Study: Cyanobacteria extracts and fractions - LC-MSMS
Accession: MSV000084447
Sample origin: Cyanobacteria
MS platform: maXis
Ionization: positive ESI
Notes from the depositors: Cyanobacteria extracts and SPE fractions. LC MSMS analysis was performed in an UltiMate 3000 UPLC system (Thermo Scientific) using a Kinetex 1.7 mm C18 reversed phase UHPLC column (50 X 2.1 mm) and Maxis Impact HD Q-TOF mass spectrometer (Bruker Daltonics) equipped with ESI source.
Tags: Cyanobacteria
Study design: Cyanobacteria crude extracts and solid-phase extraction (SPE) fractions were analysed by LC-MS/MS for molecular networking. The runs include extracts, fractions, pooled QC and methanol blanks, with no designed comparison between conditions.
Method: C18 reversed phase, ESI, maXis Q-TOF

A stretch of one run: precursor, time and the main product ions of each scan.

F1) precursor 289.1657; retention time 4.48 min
strong (>30%): 147.059 105.043 81.040 289.169 133.040 162.083 133.077 107.060 273.172 131.063 107.023 121.040 143.063 97.073
medium (5-30%): 119.061 261.134 91.028 249.135 79.026 145.078 93.041 161.076 129.047 95.058 159.098 119.025 130.053 121.076

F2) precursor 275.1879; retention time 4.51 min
strong (>30%): 137.036 105.043 119.060
medium (5-30%): 133.078 81.040 145.078 131.061 93.041 117.045 91.026 109.038 147.095 161.111 157.080 79.024 161.074 107.060 95.058 159.097 275.186 135.093 129.046 143.064 67.023 115.027 173.112
weak (<5%): 149.073 121.075

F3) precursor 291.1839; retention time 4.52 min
strong (>30%): 291.184
medium (5-30%): 119.060 137.034 115.028 147.058 147.095 131.061 91.025 145.077 97.037 106.048 129.045 95.057 249.133 145.043 107.020 273.169 133.041 159.097 81.039 121.037 97.075 137.068 174.085 185.113 227.166 146.053
weak (<5%): 276.189

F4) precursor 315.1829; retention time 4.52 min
strong (>30%): 105.044 119.059 131.062 91.026 145.078 157.080 133.078 143.063 93.042 134.072 161.077 107.059 129.045 169.080 187.092 117.045 177.074 183.097 171.098 197.115 121.076
medium (5-30%): 233.139 147.060 275.190 161.112 224.139 141.046 147.093

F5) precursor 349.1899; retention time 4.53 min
strong (>30%): 349.190
medium (5-30%): 135.057 133.077 105.043 119.060 276.987 265.119 91.026 329.115 175.090 213.024 143.063 165.071 159.094 313.938 93.042 109.039 107.058 163.087 181.085 285.942 305.125 165.109 247.920 95.059
weak (<5%): 109.075 259.988 147.094

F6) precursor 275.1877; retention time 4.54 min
strong (>30%): 105.043 91.026 131.062 133.077 119.061 137.036 147.095 117.045 93.042 121.076 145.079 275.189 107.060 159.097 157.080
medium (5-30%): 143.064 81.040 79.025 141.049 161.111 129.046 169.081 95.058 149.110 183.095 128.037 175.130 109.074

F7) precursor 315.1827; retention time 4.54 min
strong (>30%): 225.027 133.078 105.043 131.063 91.027 159.097 145.079 119.060 161.075 147.094 129.045 143.063 117.044 81.040 95.058 157.080 147.059 171.096 161.111 275.189 169.081 207.015
medium (5-30%): 107.058 93.041 155.065 173.113 199.094 134.076

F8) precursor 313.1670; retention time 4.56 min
strong (>30%): 225.027
medium (5-30%): 223.047 207.015 226.028 299.049 283.019 281.037 227.006
weak (<5%): 208.016 266.988 224.051 95.057 265.006 293.203 300.053 145.080 313.167 209.000 93.041 159.094 243.039 91.025 133.078 282.036 121.077 155.065 131.061 119.061

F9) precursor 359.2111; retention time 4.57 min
strong (>30%): 359.209 125.998 357.142
medium (5-30%): 357.196 121.075 107.985 286.990 185.115 97.038 93.042 81.041 265.018 301.045 95.059 268.981 266.981 91.025 357.047 179.122 285.000 228.963 235.055 319.210
weak (<5%): 161.111 239.003 315.152 131.060 287.987

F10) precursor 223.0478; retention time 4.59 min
strong (>30%): 208.995 207.015 190.983
medium (5-30%): 209.996 191.984 210.993 208.016 169.014 73.015 196.957
weak (<5%): 192.979 151.003 189.004 194.978 132.990 162.950 164.964 214.970 176.965 178.945 197.960 170.996 180.960 198.972 136.985 118.974 154.998 181.962

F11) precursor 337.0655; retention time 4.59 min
strong (>30%): 337.066 319.218 299.053 105.044 117.045 93.041 157.080 181.083 131.062 119.059 91.026 145.077 217.142 173.114
medium (5-30%): 143.064 171.097 161.110 283.023 161.074 165.068 133.078 281.041 81.040 225.029 300.050 151.054 301.048 95.057

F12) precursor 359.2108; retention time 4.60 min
strong (>30%): 359.212 357.139
weak (<5%): 125.997 286.001 357.200 173.113 300.053 171.096 286.986 107.058 301.037 275.115 317.128 91.024 134.084 183.099 169.080 353.163 282.023 285.005 93.040 147.055 266.991 208.108 283.019

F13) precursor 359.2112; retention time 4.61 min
strong (>30%): 359.211 357.138
medium (5-30%): 129.047 357.198 131.061 183.099 91.027 105.041 219.083 117.043
weak (<5%): 161.074 145.080 169.079 159.094 341.048 93.043 313.165 293.132 95.056 97.036 191.087 214.126 277.002 341.190 309.098 299.048 171.097

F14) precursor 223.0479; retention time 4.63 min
strong (>30%): 208.994 207.016 190.982
medium (5-30%): 208.016 209.995 191.984 210.996 73.016 196.961 169.018 164.964
weak (<5%): 168.994 151.002 192.985 211.107 152.996 189.002 194.977 183.013 91.026 132.988

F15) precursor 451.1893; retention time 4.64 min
strong (>30%): 405.156 423.168 406.158
medium (5-30%): 369.133 351.123 387.144 424.168 421.125 444.143 367.179 446.184 426.134 383.085 403.117 422.134 381.076 425.169 445.150 388.148 367.093 407.165
weak (<5%): 385.101 428.176 370.141 283.106 331.152 193.961 365.078

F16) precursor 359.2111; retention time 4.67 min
strong (>30%): 359.211 357.137
medium (5-30%): 339.154 357.196 107.058 185.078 133.077
weak (<5%): 241.057 211.137 278.181

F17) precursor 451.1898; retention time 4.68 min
strong (>30%): 405.155 423.166 406.159
medium (5-30%): 351.119 367.174 387.145 421.129 424.173 369.134 349.164 444.146 446.186 367.101 331.149 409.188 407.154 422.135 426.131 449.280 145.076 357.140 408.146 403.112 398.171 428.168 295.182 391.171 368.172

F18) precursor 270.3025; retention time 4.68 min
strong (>30%): 270.303 186.203
weak (<5%): 184.188 187.205 102.102 105.045 161.112 114.102 159.098 169.082 119.059

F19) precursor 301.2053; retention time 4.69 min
strong (>30%): 117.044 145.078 131.062 105.043 161.112 143.063 133.077 301.206 91.026 119.060 173.112 169.080 159.097 129.047 81.040 157.080 171.097 107.059
medium (5-30%): 79.025 135.093 93.041 185.113 155.064 183.098 237.149 199.095 95.058 181.083

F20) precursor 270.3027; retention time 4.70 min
strong (>30%): 270.302 186.203
medium (5-30%): 184.187
weak (<5%): 102.101 187.207 91.027 226.232 167.065 105.045 185.199 165.050 148.988 154.058 95.061 244.112 259.104

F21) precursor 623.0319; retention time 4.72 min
strong (>30%): 623.031 540.004 477.986
medium (5-30%): 558.015 393.963 475.989 455.984 415.966 413.971 541.008 331.944 351.951 457.978 289.931
weak (<5%): 395.959 353.947 290.917 291.927

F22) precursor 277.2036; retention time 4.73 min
strong (>30%): 93.042 91.025 107.059 81.040 121.077
medium (5-30%): 135.093 95.057 79.024 147.095 119.061 105.043 77.008 133.076 277.203 117.045 131.061 149.004 95.022 80.028 149.112 67.023 94.045 143.063 122.078 105.022 218.093 84.932 69.037

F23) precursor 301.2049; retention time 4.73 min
strong (>30%): 131.061 145.079 171.097 117.044 119.061 143.063 159.095 129.046 91.027 105.043 301.203 133.078 185.113 93.042
medium (5-30%): 107.059 187.130 157.080 173.111 199.130 130.052 79.023 161.111 155.064 147.095 169.080 283.196 121.076 161.077

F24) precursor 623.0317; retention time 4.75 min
strong (>30%): 623.031 540.004 477.986
medium (5-30%): 558.016 475.990 393.964 455.984 413.971 415.968 331.944 541.007 351.952 289.933
weak (<5%): 457.980 353.948 333.164 269.924 290.917 478.985

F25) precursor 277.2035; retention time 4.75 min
strong (>30%): 93.042 79.025 91.026 135.093 121.076 107.059
medium (5-30%): 105.044 119.061 95.057 133.077 81.040 149.111 109.075 147.096 77.009 105.019 131.062 95.022 67.022 80.028 171.097 163.127 92.031 277.202 94.046 122.079 129.045 106.049

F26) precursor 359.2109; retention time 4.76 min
strong (>30%): 359.211
medium (5-30%): 357.139 357.191 339.155 205.064
weak (<5%): 91.026 81.040 117.045 340.160 171.097 131.062 159.094 169.079 235.078 331.182 145.079 197.032 183.015 341.165 219.081 175.098 187.093 335.199 105.044 157.077 209.036 107.060 243.126

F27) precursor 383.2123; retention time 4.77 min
strong (>30%): 383.212
medium (5-30%): 381.194 131.061 209.038 340.190 333.163 177.071 143.061 107.060 183.048 231.080 263.083 229.021
weak (<5%): 257.056 185.031 353.183 341.148

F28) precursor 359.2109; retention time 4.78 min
strong (>30%): 359.211
medium (5-30%): 357.141 357.192 339.154 145.079
weak (<5%): 79.024 129.044 223.054 91.026 197.116 235.079 205.040 105.044 131.062 143.063 157.078 199.132 299.180 288.087 133.077 141.048 159.095 169.081 93.042 219.081 205.070 147.095 277.128

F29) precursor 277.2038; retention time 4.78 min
strong (>30%): 93.042 91.026 107.059 79.025 121.076 135.094 95.058
medium (5-30%): 81.040 105.043 119.061 94.045 147.096 109.075 133.079 95.021 77.010 67.023 161.112 149.110 105.018 92.030 117.043 163.128 131.061 156.069
weak (<5%): 108.062 143.063 149.001

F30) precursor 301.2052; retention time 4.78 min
strong (>30%): 131.062 145.078 117.044 301.205 159.096 119.061 105.043 171.097 91.026 143.064 129.046 133.078 157.081 173.113 169.081
medium (5-30%): 185.114 187.130 155.064 241.179 147.094 107.059 95.058 121.076 93.042 199.131 132.066 79.023 199.094

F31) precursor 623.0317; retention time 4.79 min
strong (>30%): 623.032 540.004
medium (5-30%): 477.986 558.015 475.989 393.964 455.983 413.972 415.967 331.944 541.007 351.952
weak (<5%): 457.979 289.931

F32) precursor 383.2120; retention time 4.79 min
strong (>30%): 383.212
medium (5-30%): 381.191
weak (<5%): 261.092 245.100 313.163 257.064 259.071 335.176 313.200 245.132 325.208 147.057 284.082 120.008

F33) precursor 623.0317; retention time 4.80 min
strong (>30%): 623.032 540.004
medium (5-30%): 477.986 558.015 393.964 475.990 455.983 415.966 413.970 331.944 541.006 351.950 457.981
weak (<5%): 289.932 290.916

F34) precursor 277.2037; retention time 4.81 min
strong (>30%): 93.042 91.026 107.059 105.043 119.060 79.024 133.078 147.095 81.040 145.079
medium (5-30%): 131.062 121.076 95.059 135.093 129.046 94.045 157.080 161.111 149.110 109.076 147.059 175.091 161.073 149.002 117.044 277.207 171.097 175.129

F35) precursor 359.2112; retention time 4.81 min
strong (>30%): 359.211
medium (5-30%): 357.136 273.126 357.196 81.041 105.043 129.045 183.097 339.157 205.069 237.103
weak (<5%): 260.105 145.080 321.171 173.109 235.079 155.025 159.059 141.046 341.163 189.145 177.108 125.972 192.029 107.056 126.109

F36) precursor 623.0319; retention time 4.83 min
strong (>30%): 623.032 540.004
medium (5-30%): 477.986 558.016 455.983 475.990 393.965 413.970 415.968 541.006 331.945 351.953
weak (<5%): 457.980 289.931

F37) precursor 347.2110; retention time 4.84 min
strong (>30%): 347.211 343.171 303.256 331.255 325.157
medium (5-30%): 107.060 133.078 191.124 119.061 307.146 149.072 135.058 179.123 131.063 345.196 177.147 163.128 117.044 145.079 163.090 161.108 173.111 121.077 109.076 151.091 105.043 93.040 233.176

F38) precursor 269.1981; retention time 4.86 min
strong (>30%): 155.085
medium (5-30%): 141.105 81.040 95.058 93.041 125.072 135.094 123.093 107.058 97.074 121.075 223.191 67.022 113.034 91.026 156.089 186.205 79.024
weak (<5%): 109.076 85.072 142.108 83.056 117.044 147.094 133.079 83.019 113.069 137.069

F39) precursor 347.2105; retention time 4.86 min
strong (>30%): 347.210
medium (5-30%): 325.158 331.254 303.256 343.168
weak (<5%): 129.048 119.063 191.125 135.095 145.078 107.058 133.078 91.024 81.041 109.075 173.115 161.112 147.094 229.058 319.220 307.142 344.169 95.059 147.010 189.104 121.077 185.084 93.041

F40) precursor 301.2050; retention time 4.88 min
strong (>30%): 131.062 117.045 145.079 161.112 159.096 301.205 173.113 119.060 105.043 133.078 91.026 143.062 171.096 129.046
medium (5-30%): 147.094 237.149 185.113 157.080 169.080 155.064 93.042 121.076 95.057 107.060 195.100 79.024 181.082 187.129

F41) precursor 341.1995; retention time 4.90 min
strong (>30%): 296.227 146.075 192.084 131.062 324.222 119.062 120.057 339.157 341.203 325.224 91.026 143.064 162.069 174.071 133.076 105.044 107.058 117.044
medium (5-30%): 147.084 159.095 172.090 193.087 200.131 79.025 301.203 186.111 187.131 180.082

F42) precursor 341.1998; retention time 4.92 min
strong (>30%): 341.200 192.085 339.184 146.075 119.060 145.080 105.042 93.041 331.144 282.205 160.091 324.225 131.062 174.071 181.081 134.072
medium (5-30%): 107.059 171.098 296.227 159.089 121.064 157.081 176.121 282.262 180.083 133.062 169.080 132.061

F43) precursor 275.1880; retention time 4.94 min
strong (>30%): 131.062 145.079 117.045 105.043 159.096 215.162 93.042 91.026 119.061 133.078
medium (5-30%): 129.046 147.094 111.019 79.024 163.055 109.038 173.113 95.057 149.038 81.041 151.053 135.057 149.075 107.059 177.072 130.053 121.040 160.100

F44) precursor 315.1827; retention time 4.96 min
strong (>30%): 315.182 131.062 91.026 117.044 129.045 105.043 145.079 141.048 143.062 155.065 133.077 93.042 159.096 157.081 109.038 169.079
medium (5-30%): 128.038 225.027 183.097 119.060 161.075 115.029 107.059 147.094 79.025 149.075 167.065 209.114

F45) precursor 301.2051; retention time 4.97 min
strong (>30%): 131.061 159.096 145.079 117.045 133.078 105.043 301.205 173.113 119.061 91.026 157.080
medium (5-30%): 171.097 129.046 93.042 147.095 143.062 161.112 107.059 185.113 155.064 121.077 169.082 132.066 81.040 79.024 223.133 135.093 95.058

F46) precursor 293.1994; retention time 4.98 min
strong (>30%): 177.108 79.024 135.057 91.026 117.045 105.043 93.042
medium (5-30%): 151.090 159.096 131.062 107.023 133.077 121.041 145.079 107.059 149.074 95.057 161.074 119.060 121.077 178.111 81.040 149.111 129.046 109.074 135.092 143.062 99.052

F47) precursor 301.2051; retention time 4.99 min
strong (>30%): 131.062 117.044 145.079 159.096 105.043 119.061 133.078 91.026 173.113 301.205 129.046 93.042
medium (5-30%): 171.097 157.080 143.064 107.059 79.024 161.111 147.095 95.058 185.114 81.041 121.077 169.082 199.131 183.098 187.129 135.093

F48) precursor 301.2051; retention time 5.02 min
strong (>30%): 131.062 91.027 117.045 145.079 105.043 119.060 159.096 133.078 143.062 129.046 301.204 147.095 93.042 157.080 81.040 173.113
medium (5-30%): 171.097 107.060 79.024 185.113 141.046 169.082 135.094 132.067 161.113 121.076 115.029 109.076

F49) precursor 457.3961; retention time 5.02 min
strong (>30%): 457.395 116.045 398.320
medium (5-30%): 158.061 380.309 399.322 381.310
weak (<5%): 112.050 117.049 354.330 70.035 140.048 282.270 159.063 114.030 97.074 88.046 334.303 83.057 139.088 175.129 111.092 400.323 71.016 265.237 73.996 149.110 217.140

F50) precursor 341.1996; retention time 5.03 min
strong (>30%): 105.044 145.078 146.075 134.074 129.048 122.071 301.206 175.121 341.202 133.072 81.040 186.109 339.185 159.094 174.107 109.077 91.026
medium (5-30%): 188.125 143.063 155.064 185.118 193.081 339.155 199.138 183.095 172.097 171.092 105.007

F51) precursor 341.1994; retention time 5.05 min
strong (>30%): 341.196 105.042 131.061 155.064 117.046 119.058 147.098 339.184 159.099 146.075 91.026 135.093 173.111 143.066 81.037 134.072 167.068 129.047 185.115 95.059 147.076
medium (5-30%): 160.092 183.101 339.150 132.067 122.073 79.023 213.109
